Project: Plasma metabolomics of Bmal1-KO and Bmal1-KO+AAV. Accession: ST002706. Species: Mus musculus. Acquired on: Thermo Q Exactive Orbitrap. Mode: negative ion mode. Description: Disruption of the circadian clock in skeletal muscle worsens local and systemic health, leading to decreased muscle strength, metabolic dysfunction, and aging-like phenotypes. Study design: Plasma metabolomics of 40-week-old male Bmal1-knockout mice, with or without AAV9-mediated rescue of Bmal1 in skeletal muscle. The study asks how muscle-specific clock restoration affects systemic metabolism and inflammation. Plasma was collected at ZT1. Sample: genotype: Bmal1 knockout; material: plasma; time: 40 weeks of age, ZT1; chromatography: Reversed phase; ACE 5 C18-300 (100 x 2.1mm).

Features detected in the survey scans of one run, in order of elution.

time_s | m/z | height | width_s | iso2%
504 | 301.038 | 3.0e5 | 3 | -
504 | 295.130 | 6.3e5 | 2 | -
504 | 102.956 | 1.7e5 | 9 | -
505 | 215.092 | 1.2e5 | 5 | -
505 | 418.208 | 9.7e4 | 3 | -
506 | 145.087 | 2.2e5 | 15 | -
506 | 232.117 | 1.4e5 | 2 | -
506 | 157.012 | 3.6e5 | 9 | -
506 | 257.103 | 1.3e5 | 3 | -
506 | 186.113 | 5.7e5 | 2 | -
506 | 159.066 | 1.7e5 | 3 | -
506 | 230.056 | 1.4e5 | 3 | 34
506 | 284.111 | 1.1e5 | 3 | -
507 | 130.087 | 5.9e5 | 3 | -
507 | 308.072 | 2.4e5 | 3 | -
507 | 367.184 | 1.1e5 | 2 | -
507 | 74.024 | 3.3e5 | 1 | -
508 | 190.051 | 2.3e5 | 3 | -
508 | 387.151 | 2.3e5 | 2 | -
508 | 396.028 | 1.0e5 | 4 | -
508 | 328.041 | 5.5e5 | 3 | -
508 | 365.171 | 1.7e5 | 2 | -
508 | 206.028 | 9.7e4 | 2 | -
508 | 427.057 | 1.1e5 | 3 | -
509 | 250.025 | 5.5e5 | 3 | 32
509 | 322.024 | 3.2e5 | 3 | -
509 | 228.043 | 2.7e5 | 2 | 37
509 | 192.343 | 1.1e5 | 2 | -
509 | 306.045 | 9.6e4 | 3 | -
509 | 277.044 | 2.4e5 | 3 | -
509 | 475.109 | 2.2e5 | 2 | -
509 | 250.071 | 1.8e5 | 2 | -
509 | 622.177 | 9.6e4 | 2 | -
509 | 371.134 | 4.6e5 | 3 | -
509 | 243.123 | 3.1e5 | 2 | -
509 | 276.028 | 1.3e5 | 3 | -
509 | 397.144 | 9.6e4 | 1 | -
509 | 372.132 | 1.4e5 | 3 | -
509 | 126.092 | 1.2e5 | 3 | -
509 | 227.129 | 9.9e4 | 3 | -
510 | 332.125 | 5.9e5 | 2 | -
510 | 419.126 | 1.3e5 | 2 | -
510 | 304.080 | 2.9e5 | 3 | -
510 | 272.057 | 1.5e5 | 2 | -
510 | 187.097 | 1.2e5 | 17 | -
510 | 182.082 | 2.2e5 | 3 | -
510 | 160.842 | 9.9e4 | 1 | -
510 | 162.839 | 9.6e4 | 1 | -
511 | 184.098 | 6.1e5 | 2 | -
511 | 116.050 | 1.7e5 | 3 | -
511 | 414.235 | 1.5e5 | 3 | -
512 | 216.030 | 6.5e5 | 3 | 1
512 | 172.040 | 1.5e5 | 3 | -
512 | 269.012 | 7.0e5 | 3 | -
512 | 144.045 | 3.7e5 | 3 | -
512 | 151.040 | 2.8e5 | 3 | -
512 | 107.050 | 1.5e5 | 2 | -
512 | 219.027 | 1.1e5 | 3 | -
512 | 348.087 | 5.9e5 | 3 | 4
512 | 270.007 | 4.0e5 | 3 | 4
512 | 370.068 | 2.4e5 | 3 | -
512 | 168.989 | 1.1e5 | 4 | -
513 | 242.140 | 6.2e5 | 2 | 1
513 | 270.096 | 1.4e5 | 2 | -
513 | 160.040 | 1.6e5 | 2 | -
513 | 311.020 | 1.2e5 | 3 | -
513 | 456.200 | 1.2e5 | 7 | -
513 | 317.033 | 1.0e5 | 3 | -
513 | 164.043 | 1.0e5 | 8 | -
514 | 231.027 | 1.4e5 | 6 | -
514 | 279.018 | 1.4e5 | 3 | -
514 | 225.113 | 1.5e5 | 3 | -
514 | 193.048 | 2.3e5 | 2 | 4
515 | 127.076 | 3.9e5 | 3 | -
515 | 215.128 | 1.5e5 | 3 | -
515 | 257.103 | 3.0e5 | 3 | -
515 | 159.066 | 3.0e5 | 3 | -
516 | 240.085 | 6.3e5 | 3 | -
516 | 170.082 | 4.0e5 | 3 | -
516 | 204.070 | 5.8e5 | 3 | 5
516 | 308.075 | 9.5e4 | 3 | -
516 | 250.072 | 1.6e5 | 3 | -
517 | 228.124 | 9.9e4 | 3 | -
517 | 215.092 | 9.2e4 | 5 | -
517 | 217.108 | 2.9e5 | 3 | -
517 | 185.082 | 2.3e5 | 4 | 4
518 | 403.197 | 1.5e5 | 3 | -
518 | 281.107 | 3.1e5 | 3 | 5
518 | 270.096 | 2.6e5 | 3 | -
518 | 248.960 | 2.2e5 | 12 | -
518 | 309.101 | 1.2e5 | 3 | -
519 | 258.038 | 3.3e5 | 2 | -
519 | 222.077 | 2.5e5 | 3 | -
519 | 146.061 | 1.4e5 | 2 | -
519 | 157.012 | 4.0e5 | 12 | -
520 | 227.129 | 1.9e5 | 3 | -
520 | 180.973 | 3.4e5 | 12 | -
520 | 283.118 | 9.3e4 | 2 | -
520 | 329.124 | 2.7e5 | 2 | -
521 | 201.113 | 9.4e4 | 3 | -
521 | 239.092 | 9.1e4 | 3 | -
521 | 429.082 | 2.9e5 | 3 | 7
521 | 430.207 | 3.7e5 | 3 | 4
521 | 125.061 | 1.8e5 | 3 | -
522 | 237.038 | 1.5e5 | 2 | -
522 | 165.055 | 7.5e5 | 2 | -
522 | 219.124 | 1.3e5 | 3 | -
522 | 308.072 | 1.2e5 | 3 | -
522 | 174.102 | 1.7e5 | 2 | -
522 | 71.013 | 1.4e5 | 1 | -
522 | 230.057 | 1.0e5 | 3 | -
522 | 74.024 | 9.5e4 | 2 | -
522 | 79.956 | 2.0e5 | 1 | -
522 | 509.136 | 1.3e5 | 2 | -
523 | 290.041 | 2.1e5 | 3 | -
523 | 90.027 | 1.3e5 | 15 | -
523 | 302.055 | 9.3e4 | 3 | -
523 | 427.169 | 3.1e5 | 2 | -
523 | 146.025 | 2.0e5 | 5 | -
523 | 345.203 | 9.4e4 | 2 | -
523 | 115.003 | 8.6e5 | 2 | -
523 | 487.154 | 7.6e5 | 2 | -
523 | 442.078 | 7.5e5 | 2 | 7
523 | 322.051 | 4.7e5 | 3 | -
523 | 382.094 | 1.7e5 | 2 | -
523 | 366.118 | 1.5e5 | 2 | -
523 | 335.077 | 1.1e5 | 2 | -
523 | 397.003 | 5.5e5 | 2 | 8
523 | 114.019 | 5.3e5 | 2 | -
523 | 79.956 | 2.5e5 | 2 | -
523 | 71.013 | 1.6e5 | 2 | -
523 | 316.034 | 1.4e5 | 3 | -
523 | 264.088 | 1.3e5 | 3 | -
523 | 244.965 | 1.0e5 | 4 | -
523 | 464.060 | 9.8e4 | 2 | -
524 | 160.842 | 2.1e5 | 1 | -
524 | 162.839 | 1.9e5 | 1 | -
524 | 538.154 | 1.5e5 | 2 | -
524 | 351.069 | 8.4e5 | 2 | -
524 | 322.981 | 2.6e5 | 2 | -
524 | 271.984 | 1.4e5 | 4 | -
524 | 175.025 | 1.3e5 | 2 | -
524 | 493.078 | 9.1e4 | 2 | -
524 | 419.056 | 1.1e5 | 2 | -
525 | 299.020 | 1.3e5 | 2 | -
525 | 295.129 | 1.5e5 | 2 | -
525 | 361.036 | 1.0e5 | 2 | -
526 | 107.050 | 7.6e5 | 5 | -
526 | 263.052 | 1.5e5 | 3 | -
526 | 293.015 | 9.4e4 | 3 | 9
526 | 195.064 | 5.1e5 | 3 | -
526 | 219.027 | 3.2e5 | 2 | -
526 | 287.014 | 1.2e5 | 2 | -
526 | 175.097 | 3.7e5 | 3 | -
526 | 127.050 | 3.1e5 | 3 | -
527 | 193.035 | 5.0e5 | 3 | 2
527 | 358.054 | 1.4e5 | 3 | -
528 | 337.038 | 1.0e5 | 6 | -
528 | 190.051 | 1.2e5 | 3 | -
528 | 249.088 | 5.7e5 | 3 | -
528 | 347.134 | 1.2e5 | 3 | -
528 | 325.093 | 1.2e5 | 3 | -
529 | 146.938 | 4.4e5 | 7 | -
529 | 102.956 | 2.2e5 | 47 | -
529 | 160.842 | 1.8e5 | 1 | -
529 | 162.839 | 1.7e5 | 1 | -
530 | 190.928 | 4.4e5 | 7 | 6
530 | 201.113 | 4.7e5 | 3 | -
531 | 239.090 | 2.0e5 | 2 | -
531 | 171.103 | 4.7e5 | 2 | -
532 | 192.066 | 7.7e5 | 3 | -
532 | 260.054 | 9.7e4 | 3 | -
532 | 336.148 | 1.3e5 | 3 | -
533 | 248.132 | 2.3e5 | 3 | 4
533 | 159.102 | 1.9e5 | 3 | 7
533 | 635.197 | 1.7e5 | 3 | 9
534 | 162.023 | 2.7e5 | 3 | 5
534 | 244.119 | 1.5e5 | 3 | -
534 | 221.006 | 2.1e5 | 5 | -
534 | 146.961 | 9.4e4 | 86 | -
534 | 288.994 | 1.6e5 | 7 | -
535 | 145.087 | 4.7e5 | 4 | -
535 | 239.002 | 1.7e5 | 3 | 5
535 | 217.108 | 5.1e5 | 3 | -
535 | 190.051 | 2.6e5 | 3 | -
535 | 172.040 | 2.5e5 | 3 | -
535 | 207.012 | 1.4e5 | 3 | -
535 | 247.155 | 1.3e5 | 3 | -
536 | 322.096 | 1.0e5 | 3 | -
536 | 387.202 | 2.3e5 | 3 | 3
536 | 288.127 | 1.6e5 | 3 | -
536 | 233.043 | 5.5e5 | 3 | -
536 | 147.045 | 1.5e5 | 3 | -
537 | 349.092 | 1.5e5 | 3 | -
537 | 549.161 | 9.6e4 | 3 | -
538 | 171.066 | 5.4e5 | 6 | -
538 | 186.113 | 9.6e4 | 3 | -
538 | 274.069 | 7.5e5 | 3 | 2
538 | 164.072 | 1.0e5 | 3 | -
538 | 342.056 | 9.8e4 | 3 | -
